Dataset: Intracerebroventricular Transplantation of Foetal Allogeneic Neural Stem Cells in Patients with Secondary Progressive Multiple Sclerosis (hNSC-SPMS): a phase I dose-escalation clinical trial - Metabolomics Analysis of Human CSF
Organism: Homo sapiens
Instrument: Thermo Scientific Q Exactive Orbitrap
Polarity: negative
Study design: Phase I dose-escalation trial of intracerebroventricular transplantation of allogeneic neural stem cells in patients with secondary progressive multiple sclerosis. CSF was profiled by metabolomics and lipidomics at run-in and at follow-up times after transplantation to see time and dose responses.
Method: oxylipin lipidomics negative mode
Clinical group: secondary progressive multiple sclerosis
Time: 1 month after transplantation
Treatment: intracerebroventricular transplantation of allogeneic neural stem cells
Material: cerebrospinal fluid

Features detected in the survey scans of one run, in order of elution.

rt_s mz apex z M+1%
273 612.3310 2.0e5 1 35
273 289.9370 3.9e4 - -
273 524.2782 2.6e4 - -
273 204.9399 2.6e4 - -
273 680.3181 2.5e4 - -
273 789.4230 2.5e4 - -
273 285.2072 2.3e4 - -
273 571.1117 2.2e4 - -
273 201.0375 3.6e4 - -
273 229.1806 3.1e4 - -
274 632.3185 5.3e4 1 39
274 554.3019 4.8e4 - -
274 485.0205 4.1e4 1 35
274 504.3092 3.6e4 - -
274 179.0557 2.7e4 - -
274 156.8939 3.4e4 - -
274 159.1017 2.7e4 - -
275 407.2572 1.8e5 1 23
275 116.9196 2.8e4 - -
275 409.2729 1.2e5 1 23
275 450.2629 2.7e4 - -
276 305.1760 2.1e5 1 19
276 307.0474 4.3e4 - -
276 295.2281 3.8e4 - -
276 503.2865 3.7e4 - -
276 291.0162 2.3e4 - -
277 500.2787 4.5e4 1 34
277 315.0580 3.2e5 - -
277 323.1900 1.5e5 1 17
277 524.2783 1.5e5 1 30
277 656.3186 9.6e4 1 31
277 300.0434 8.9e4 - -
277 578.3023 6.9e4 1 40
277 316.0570 6.9e4 - -
277 425.0713 6.5e4 1 24
277 528.3093 6.0e4 - -
277 479.3016 5.7e4 - -
277 317.0543 4.8e4 - -
277 424.0744 3.8e4 - -
277 301.0407 3.5e4 - -
277 407.1455 2.8e4 - -
277 233.0280 2.7e4 - -
277 632.3575 2.4e4 - -
277 199.1697 2.3e4 - -
277 365.0347 2.2e4 - -
277 335.1900 2.1e5 1 19
277 243.1965 1.1e5 1 18
277 159.8929 4.1e4 - -
277 223.3760 3.2e4 - -
277 297.5822 3.0e4 - -
277 434.0124 2.5e4 - -
278 479.0176 4.5e4 1 37
278 581.0497 3.4e4 - -
278 222.6789 2.3e4 - -
279 645.0662 2.6e5 1 57
279 667.0484 1.2e5 1 58
279 418.9584 1.2e5 1 37
279 689.0929 8.8e4 1 49
279 205.1593 7.7e4 - -
279 476.2784 7.1e4 - -
279 759.0437 6.4e4 - -
279 760.0445 5.2e4 1 66
279 576.9972 4.6e4 1 45
279 662.0561 4.1e4 1 62
279 713.0535 4.0e4 1 63
279 303.9889 3.4e4 - -
279 683.0934 3.3e4 - -
279 413.2913 2.5e4 - -
279 164.8947 2.6e4 - -
280 608.3577 9.9e4 1 36
280 700.3063 6.6e4 1 33
280 499.0722 5.3e4 1 49
280 279.2330 3.6e4 - -
280 157.0973 3.0e4 - -
280 134.0348 2.8e4 - -
280 168.1021 2.6e4 - -
280 241.0389 2.9e5 - -
280 554.3021 2.9e5 1 28
280 504.3097 2.5e5 1 28
280 393.1720 2.5e5 1 21
280 573.0909 2.5e5 1 45
280 282.9952 1.5e5 - -
280 627.1465 7.0e4 1 43
280 403.0923 6.8e4 - -
280 622.2898 5.6e4 1 30
280 160.8918 4.3e4 - -
280 379.1890 4.2e4 - -
280 446.0852 3.9e4 - -
280 581.3214 3.9e4 - -
280 121.0395 3.7e4 - -
280 173.1174 3.6e4 - -
280 461.1588 3.6e4 - -
280 678.3092 3.5e4 - -
280 449.0976 3.3e4 - -
280 242.0378 3.2e4 - -
280 524.0625 3.0e4 - -
280 283.9944 2.8e4 - -
280 127.0865 2.7e4 - -
280 149.0959 2.5e4 - -
280 132.0555 2.4e4 - -
280 636.2604 2.4e4 - -
280 297.2436 1.7e5 - -
280 526.3153 1.1e5 1 27
280 537.1145 7.5e4 1 54
280 317.0371 5.7e4 - -
280 383.1431 5.6e4 1 25
280 399.2753 4.2e4 - -
280 577.0864 3.4e4 - -
280 243.0356 3.0e4 - -
280 107.0238 3.0e4 - -
280 164.9265 2.7e4 - -
280 169.0973 2.6e4 - -
280 415.2702 2.5e4 - -
280 600.1098 2.3e4 - -
281 500.2787 3.1e5 1 26
281 361.1670 8.8e4 1 20
281 527.0209 5.2e4 - -
281 568.2661 3.2e4 - -
281 108.0442 3.0e4 - -
281 489.3590 3.0e4 - -
281 183.0111 2.5e4 - -
282 495.0492 3.1e5 1 36
282 299.2593 2.1e5 1 18
282 367.2162 9.8e4 - -
282 291.2003 5.7e4 - -
282 485.0203 5.6e4 1 36
282 653.3019 3.5e4 - -
282 367.2453 3.0e4 - -
282 449.0436 8.5e4 1 39
282 614.3467 4.2e4 - -
282 259.1190 3.7e4 - -
283 389.0413 3.9e4 - -
283 493.0698 1.9e5 1 33
283 411.2424 4.2e4 - -
283 483.0411 4.0e4 - -
283 327.2543 4.0e4 - -
283 161.8931 2.7e4 - -
283 485.0383 2.3e4 - -
284 411.1579 4.0e4 - -
284 398.3277 2.6e4 - -
284 590.3468 4.9e4 1 28
284 544.2661 4.4e4 - -
284 499.0722 5.1e4 1 44
284 509.1005 3.1e4 - -
285 327.0604 2.4e4 - -
286 305.2157 5.8e4 - -
286 559.0390 3.2e4 1 45
286 451.0228 3.0e4 - -
286 349.2059 2.4e4 - -
286 552.3312 2.3e4 - -
286 271.2281 1.4e5 1 17
287 659.1183 1.4e5 1 50
287 525.0411 9.8e4 1 38
287 649.0891 5.7e4 1 56
287 434.9910 2.6e4 - -
287 613.1135 2.6e4 - -
287 595.1011 2.5e4 1 57
287 571.0470 2.3e4 - -
287 521.0827 4.5e4 - -
287 583.0290 2.4e4 - -
287 316.9479 2.8e4 - -
288 331.0527 3.3e5 1 20
288 493.1241 2.1e5 1 38
288 685.1157 1.2e5 1 55
288 339.2905 8.8e4 - -
288 359.0475 4.9e4 - -
288 471.0804 4.2e4 - -
288 745.1390 2.4e4 - -
288 243.1601 2.2e4 - -
288 313.0423 2.7e5 - -
288 407.0865 2.0e5 - -
288 387.0611 9.6e4 - -
288 477.0749 6.0e4 - -
288 613.0758 2.3e5 1 53
288 299.2589 1.6e5 - -
288 527.0204 1.6e5 - -
288 671.4172 1.5e5 1 44
288 505.0517 9.3e4 - -
288 635.4260 7.3e4 - -
289 282.9946 2.7e5 - -
289 431.0327 2.5e5 - -
289 223.6773 2.5e5 - -
289 480.3094 2.4e5 - -
289 608.3179 2.3e5 - -
289 239.6705 1.6e5 - -
289 206.9960 3.3e5 - -
289 238.6771 3.3e5 - -
289 135.0470 3.2e5 - -
289 243.0354 2.1e5 - -
289 242.0385 2.0e5 - -
289 169.0335 1.9e5 - -
289 221.0486 1.9e5 - -
289 164.8206 1.6e5 - -
289 299.0510 1.3e5 - -
289 530.3020 1.2e5 - -
289 123.0551 1.0e5 - -
289 450.0612 9.9e4 - -
289 153.0020 8.8e4 - -
290 358.9931 2.1e5 - -
290 433.0117 2.1e5 - -
